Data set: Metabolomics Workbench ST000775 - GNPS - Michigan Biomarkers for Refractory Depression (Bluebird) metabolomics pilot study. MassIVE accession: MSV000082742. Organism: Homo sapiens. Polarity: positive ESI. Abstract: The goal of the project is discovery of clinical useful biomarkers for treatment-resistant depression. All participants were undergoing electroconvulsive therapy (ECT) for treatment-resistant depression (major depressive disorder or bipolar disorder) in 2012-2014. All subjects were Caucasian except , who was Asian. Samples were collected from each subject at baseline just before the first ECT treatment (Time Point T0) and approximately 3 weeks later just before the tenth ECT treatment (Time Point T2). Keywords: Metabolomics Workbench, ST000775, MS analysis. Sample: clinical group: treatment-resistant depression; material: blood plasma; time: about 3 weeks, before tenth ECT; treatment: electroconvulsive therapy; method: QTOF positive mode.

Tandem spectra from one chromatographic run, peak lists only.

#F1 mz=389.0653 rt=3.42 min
389.065 7
371.053 20
195.035 100
134.977 5
116.968 32

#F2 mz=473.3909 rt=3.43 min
413.261 24
413.052 6
409.015 6
353.243 8
352.946 4
279.093 71
237.084 34
237.073 4
214.952 5
195.035 100
116.967 17
88.076 15

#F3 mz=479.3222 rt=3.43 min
479.323 100
461.378 15
443.379 4
443.362 3
418.905 3
415.367 5
374.910 3
315.027 4
314.983 20
309.204 4
299.004 2
227.009 1
196.042 2
195.033 17
59.062 39

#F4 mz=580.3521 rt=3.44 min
580.353 38
562.505 6
545.436 5
544.469 6
524.366 6
521.281 3
520.215 3
481.413 4
371.968 5
195.035 100
184.073 11
116.969 10
100.112 35
83.087 7

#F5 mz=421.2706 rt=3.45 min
404.326 8
403.361 15
386.343 23
386.303 8
376.270 22
361.056 4
360.939 7
338.971 18
338.958 14
326.052 14
300.996 3
277.928 10
257.000 41
256.958 15
198.968 8
198.955 18
195.034 16
169.025 100
123.130 8
113.005 7
112.999 24
88.075 5
59.063 13

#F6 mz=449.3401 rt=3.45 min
449.334 89
389.256 22
238.966 16
116.972 4
59.063 100

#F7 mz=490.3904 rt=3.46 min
490.393 37
455.369 49
455.337 12
432.348 54
116.973 3
100.113 100
83.087 13
59.063 7
55.059 6

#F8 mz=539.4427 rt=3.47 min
539.444 100
521.335 7
345.239 1
195.041 4
195.030 5
59.063 30

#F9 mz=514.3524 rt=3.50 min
479.368 14
471.995 4
451.410 9
419.369 8
419.356 42
419.336 100
417.367 73
391.368 16
353.325 8
335.342 8
317.323 26
219.208 9
183.078 8
183.066 28
151.074 13
59.064 3

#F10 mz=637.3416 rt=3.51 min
637.338 100
635.219 1
628.956 1
618.973 3
581.302 2
581.269 9
581.235 4
525.219 2
525.188 2
525.166 1
525.145 1
517.243 1
469.147 1
355.240 1
353.194 5
353.170 1
337.023 1
297.132 1
297.119 1
293.007 1
241.078 1
229.098 1
165.034 2
133.087 1
59.063 1

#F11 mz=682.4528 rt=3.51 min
682.455 100
665.470 10
665.354 2
637.352 20
637.324 16
622.385 5
622.336 7
609.401 1
581.297 3
581.255 2
578.104 5
496.257 4
195.036 3
59.063 8

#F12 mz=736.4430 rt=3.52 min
736.444 100
674.384 3
637.375 2
637.335 32
581.288 3
581.256 4
353.189 4
100.114 3

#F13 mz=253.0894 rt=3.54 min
253.089 11
195.036 100
134.978 6
116.968 74
59.063 40

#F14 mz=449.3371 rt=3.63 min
449.341 100
367.282 4
361.096 3
360.978 5
279.230 8
255.002 3
238.952 5
195.036 10
153.127 3
116.967 4
59.062 96

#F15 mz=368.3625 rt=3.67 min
368.361 53
351.318 3
351.289 3
351.239 9
350.241 4
333.280 5
333.263 6
333.209 13
310.058 7
310.040 4
307.977 5
278.007 4
273.263 3
221.081 7
195.036 4
149.024 21
59.063 100

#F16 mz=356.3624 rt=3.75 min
356.360 22
339.347 7
339.329 9
339.259 3
339.199 8
321.170 7
298.301 7
253.137 7
249.193 4
177.094 5
161.094 4
133.086 3
59.062 100

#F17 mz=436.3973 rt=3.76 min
419.371 100
419.324 4
419.306 3
418.382 4
391.287 7
320.149 6
316.004 4
195.122 7
177.108 3
149.025 13
133.086 7
127.115 4
100.111 3
89.062 6
85.107 4

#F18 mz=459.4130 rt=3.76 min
401.181 14
356.992 27
338.976 72
325.248 6
325.228 32
324.257 6
279.186 18
265.160 23
256.961 6
144.925 17
100.115 11
59.063 100

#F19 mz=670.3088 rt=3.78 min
670.306 20
653.360 5
653.283 100
597.219 21
541.150 10

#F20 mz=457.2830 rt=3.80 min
457.278 73
440.375 6
401.255 6
401.227 100
397.273 34
397.049 8
397.002 20
396.987 44
345.184 8
345.150 8
341.242 13
337.234 16
336.905 26
323.224 36
315.002 14
314.983 31
303.230 12
293.043 15
293.005 15
289.099 7
232.989 6
232.976 9
59.062 13

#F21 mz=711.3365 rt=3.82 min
711.332 100
651.391 6
651.335 8
517.343 15
426.316 14
195.041 3
175.126 4
100.116 4
59.064 11

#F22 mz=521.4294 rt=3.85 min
521.427 100
461.272 8
327.233 7
195.037 37
184.069 3
116.970 5
100.113 8
59.063 41

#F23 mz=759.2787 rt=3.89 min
759.275 100
700.215 1
699.386 1
699.230 1
697.214 1
565.432 1
565.118 1
565.084 4
504.111 2
503.111 1
430.085 2
429.077 1
416.039 2
371.053 11
356.086 1
355.095 1
329.000 1
326.966 1
282.055 1
281.051 1
195.036 1
184.072 8
59.064 6

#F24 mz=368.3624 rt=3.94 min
368.361 71
351.315 10
351.297 19
351.263 4
351.225 55
351.200 8
351.189 8
350.308 6
350.266 4
333.284 22
333.206 32
324.293 5
310.306 13
307.980 37
281.089 6
279.946 9
236.029 5
224.972 4
221.080 21
199.965 4
195.047 13
161.137 6
149.024 58
131.083 8
116.968 14
102.092 5
100.112 7
59.063 100

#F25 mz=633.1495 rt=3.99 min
633.151 100
616.180 2
615.166 1
598.120 1
597.395 2
575.382 3
572.891 1
571.192 2
498.136 1
450.111 2
449.108 1
376.120 1
376.093 2
375.107 1
374.100 3
373.095 3
372.105 2
360.068 1
359.068 1
358.062 3
357.071 4
356.062 1
269.982 1
225.053 2
224.063 1
195.036 9
184.073 22
116.967 1

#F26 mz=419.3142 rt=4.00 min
419.320 100
401.378 22
401.322 3
384.343 2
384.331 4
384.321 12
383.372 3
383.311 2
364.865 5
363.168 10
359.011 5
316.972 4
314.998 9
314.984 22
298.955 3
293.175 7
289.178 3
275.160 10
256.971 7
195.035 9
174.131 3
167.038 2
167.030 3
149.024 49
127.147 10
85.104 6
71.088 17
59.063 3

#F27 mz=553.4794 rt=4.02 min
553.487 85
536.476 28
517.466 31
517.448 68
493.357 13
493.321 20
489.471 100
432.883 19
377.335 20
377.178 18
355.069 6
273.254 34
257.121 19
255.238 17
195.030 40
116.968 3
59.061 30

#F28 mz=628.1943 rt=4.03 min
628.194 62
611.160 6
593.156 10
445.121 31
429.089 17
389.113 3
371.101 100
355.071 92
341.017 21
297.080 9
281.051 20
266.998 20
223.064 24
207.031 5

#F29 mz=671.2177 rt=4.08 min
671.217 100
654.464 13
654.430 5
633.460 7
611.417 5
611.386 8
608.155 2
598.383 2
598.224 2
546.967 6
546.909 5
546.847 5
504.888 4
488.887 3
488.868 3
486.841 20
477.306 1
439.146 4
418.906 4
409.081 5
390.976 1
347.294 2
232.988 5
220.175 3
219.171 7
184.073 40
59.064 19

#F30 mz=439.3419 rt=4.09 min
422.367 95
404.365 28
395.344 7
379.318 7
361.302 29
351.330 48
351.323 87
333.317 100
299.254 30
291.284 18
263.246 28
263.222 17
256.990 16
256.963 5
239.167 11
214.951 62
172.940 9
165.089 18
161.129 17
147.114 12
139.071 16
127.077 8
123.115 27
116.969 15
109.101 14
71.090 6
59.062 21
57.076 10

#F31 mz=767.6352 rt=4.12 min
767.637 57
750.608 34
483.354 100
233.174 7
175.134 11
117.091 5

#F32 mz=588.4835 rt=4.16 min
571.431 34
571.377 14
553.459 20
553.423 7
553.401 59
493.405 32
493.377 66
433.150 18
383.332 20
339.269 27
313.259 46
229.136 17
197.048 20
196.039 100
195.033 69
184.081 12
135.061 13
116.973 6
100.115 5
100.107 9
59.063 50

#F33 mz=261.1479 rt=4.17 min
204.183 10
201.065 19
201.049 12
201.032 8
160.037 11
160.002 33
159.034 14
159.025 23
158.994 16
158.016 7
141.045 10
141.008 10
140.010 7
140.000 6
139.017 6
99.979 44
98.976 100

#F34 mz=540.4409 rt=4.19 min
523.405 76
523.388 19
505.401 51
441.364 17
372.977 16
327.212 87
327.193 100
253.103 13
221.136 8
195.035 54
193.092 15
191.111 8
177.133 11
177.118 11
155.111 10
133.118 6
133.092 85
100.116 11
89.076 8
89.062 10
85.102 10
59.062 10

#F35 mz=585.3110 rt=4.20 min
585.317 11
195.035 100
116.968 8

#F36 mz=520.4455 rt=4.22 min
520.443 100
503.315 2
503.293 15
502.373 6
502.343 12
502.318 3
485.344 2
461.342 1
460.353 2
460.265 4
443.345 1
366.353 2
348.355 4
288.913 1
195.037 27
184.076 15
177.104 1
174.134 1
166.093 1
165.086 2
134.976 3
133.085 5
116.965 2
104.109 1
100.109 2
89.062 1
59.063 19

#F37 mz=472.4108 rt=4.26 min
472.410 100
455.239 8
437.358 22
413.275 4
413.266 19
412.301 11
412.282 7
412.030 7
352.278 20
239.195 5
88.073 2
59.072 5
59.062 27

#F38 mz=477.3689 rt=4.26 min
477.371 100
375.249 4
315.163 16
229.002 3
195.039 23
183.042 3
157.016 5
59.062 37

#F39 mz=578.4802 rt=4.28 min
561.487 100
561.313 5
543.492 3
543.470 15
543.447 4
525.459 5
479.378 19
281.241 4
280.237 7
195.031 3

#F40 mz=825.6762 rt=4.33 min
825.674 74
808.654 32
541.395 100
349.258 4
291.219 6
233.177 6
175.132 7
117.091 4

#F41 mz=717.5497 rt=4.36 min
717.552 100
700.539 3
700.512 2
699.574 1
699.524 2
699.507 1
673.382 2
657.448 3
621.429 2
619.417 2
574.404 3
574.389 1
573.406 1
463.325 13
292.246 1
184.073 31
125.000 1

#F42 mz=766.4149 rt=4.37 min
766.416 100
706.460 4
706.400 4
704.332 1
669.480 5
620.485 1
184.071 2

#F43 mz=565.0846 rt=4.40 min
565.081 10
371.054 100
353.049 3
329.007 12
310.996 6
195.036 28
116.968 3

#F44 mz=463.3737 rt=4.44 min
463.372 100
446.389 2
446.226 8
446.124 4
446.107 12
445.414 6
445.379 48
445.351 3
431.348 6
430.109 4
421.344 16
381.297 2
376.269 3
343.018 3
342.021 20
315.026 6
264.168 3
195.037 6
167.074 2
163.087 3
139.080 12
116.972 2
59.062 16

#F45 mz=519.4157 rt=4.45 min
501.356 100
459.330 5
459.274 6
347.297 13
195.028 5
193.045 4
177.058 8
177.045 10
100.116 4
59.063 19

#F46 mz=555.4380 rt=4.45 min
555.446 84
538.147 55
537.478 44
520.145 6
519.496 54
519.471 26
501.481 13
497.384 25
497.299 25
479.411 19
429.354 12
391.030 28
390.985 81
390.971 28
388.979 22
372.121 16
372.096 100
356.073 80
356.053 16
355.065 43
298.071 20
282.052 9
281.048 9
266.998 15
224.062 21
195.034 40
59.067 23
59.062 62

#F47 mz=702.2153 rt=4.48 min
702.214 100
667.188 4
667.166 10
519.132 3
463.124 3
445.122 55
429.087 46
389.119 2
371.099 67
359.023 4
355.069 71
341.019 37
299.083 2
297.079 13
281.049 28
266.998 16
265.024 3
223.065 15
207.032 7
147.067 3
73.049 3

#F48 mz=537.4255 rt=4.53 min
537.431 100
520.242 2
520.136 2
520.126 4
519.481 6
519.245 2
504.094 8
493.382 3
479.353 2
479.205 2
477.245 2
477.224 5
477.169 2
438.391 9
417.152 11
416.035 4
372.944 4
343.299 5
305.019 3
286.952 2
282.054 6
282.040 4
281.046 3
259.071 2
238.997 5
195.034 19
147.064 3
59.062 15

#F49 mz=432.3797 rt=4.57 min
415.370 12
415.345 4
415.319 12
415.273 11
415.247 34
414.374 100
414.333 3
399.342 5
397.351 10
397.310 5
397.294 5
238.087 68
237.080 45
196.036 47
195.035 36
190.118 3
187.117 4
177.111 4
175.109 4
166.062 3
161.097 4
151.073 13
150.090 12
134.972 8
133.086 11
117.971 8
116.967 15
89.057 5

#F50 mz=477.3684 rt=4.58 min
477.367 100
460.289 11
459.322 19
436.342 14
436.316 82
417.168 14
417.133 7
417.051 4
416.994 4
376.289 58
367.023 10
305.039 6
195.032 31
140.069 8
59.062 47

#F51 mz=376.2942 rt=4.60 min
376.292 100
374.280 5
374.265 13
359.319 49
359.299 20
341.304 82
341.261 15
315.998 42
302.093 10
274.969 7
267.262 29
256.963 49
95.086 3
85.105 6
57.074 6
